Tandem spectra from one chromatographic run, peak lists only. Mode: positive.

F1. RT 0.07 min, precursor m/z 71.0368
#m/z	rel. int.
55.055	7
56.965	100
58.505	4
60.958	6
67.510	21

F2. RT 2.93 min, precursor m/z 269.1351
#m/z	rel. int.
69.070	7
70.065	6
81.070	10
84.081	6
86.096	9
93.070	7
95.086	8
107.086	10
109.101	10
110.071	8
119.085	9
133.103	6
145.101	8
183.081	6
225.164	7
251.180	8
253.195	8
269.135	100

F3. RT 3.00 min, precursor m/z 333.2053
#m/z	rel. int.
81.070	62
91.054	62
95.085	59
107.085	67
109.101	60
121.101	58
133.101	61
145.101	56
147.080	64
159.117	72
251.179	67
253.195	55
259.132	54
269.189	95
287.199	70
297.184	67
299.199	87
315.194	100

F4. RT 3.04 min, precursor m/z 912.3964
#m/z	rel. int.
126.022	3
148.076	50
149.079	5
166.086	87
167.090	7
194.081	29
273.159	35
274.162	7
291.169	10
301.154	47
302.157	9
319.164	100
320.167	19
335.236	5
478.262	4

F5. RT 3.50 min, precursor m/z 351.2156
#m/z	rel. int.
81.070	17
95.086	21
107.086	19
109.101	18
145.101	19
159.117	17
209.133	19
211.148	23
257.190	21
269.190	42
287.200	43
289.215	23
303.195	43
305.209	19
315.201	29
333.205	100
334.208	27
335.240	18

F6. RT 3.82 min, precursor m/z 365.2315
#m/z	rel. int.
95.085	63
107.086	64
109.101	63
119.086	56
121.101	58
133.102	65
135.117	61
147.117	60
151.076	67
159.117	98
285.184	100
301.184	62
303.195	81
311.199	66
329.216	97
347.190	65
347.228	98
348.224	59

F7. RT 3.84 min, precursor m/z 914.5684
#m/z	rel. int.
213.164	4
245.153	3
337.252	5
355.263	100
356.266	25
373.274	90
374.277	23
391.284	5
408.311	12
409.314	3

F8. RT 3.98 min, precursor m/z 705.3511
#m/z	rel. int.
290.102	25
291.106	4
292.117	13
297.184	14
343.165	100
344.171	52
355.263	3
415.186	5
466.234	5
467.240	4
468.249	5
591.318	15
592.320	7
593.332	15

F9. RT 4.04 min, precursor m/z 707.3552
#m/z	rel. int.
206.081	6
208.097	6
250.107	6
290.102	40
291.105	11
292.117	54
293.120	12
299.163	18
303.169	10
343.165	38
344.172	100
345.176	24
355.264	6
415.186	11
468.249	11
469.255	8
593.333	36
594.337	15

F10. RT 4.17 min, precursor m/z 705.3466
#m/z	rel. int.
290.102	20
291.106	4
292.117	16
343.165	100
344.169	25
415.186	6
466.234	4
467.240	4
591.317	19
592.320	9

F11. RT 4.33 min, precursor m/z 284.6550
#m/z	rel. int.
56.965	6
57.070	5
81.070	5
85.065	7
107.087	5
109.101	5
205.106	13
206.114	10
214.111	34
215.119	25
223.117	100
224.124	70
232.122	60
233.129	35
241.127	30
242.135	23
253.136	6
254.144	17

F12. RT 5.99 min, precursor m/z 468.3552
#m/z	rel. int.
57.034	1
57.071	1
59.061	1
71.086	1
87.092	1
98.985	2
155.011	4
164.085	1
165.093	3
186.065	14
187.072	2
283.232	1
305.280	10
306.289	3
428.372	2
429.374	1
468.357	100

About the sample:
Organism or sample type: Mus musculus
Acquired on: Q-Exactive
Preparation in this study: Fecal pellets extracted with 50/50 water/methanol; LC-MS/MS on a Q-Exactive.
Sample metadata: treatment: room air control; cage: 3; dose: 8 weeks; genotype: LDLR knockout; extract: 50/50 water/methanol; time: collection 9; medium: high-fat diet; material: feces; latitude and longitude as deposited: 32.84 N, 117.26 W; setting: On counter
Project: Mouse Fecal Metabolites
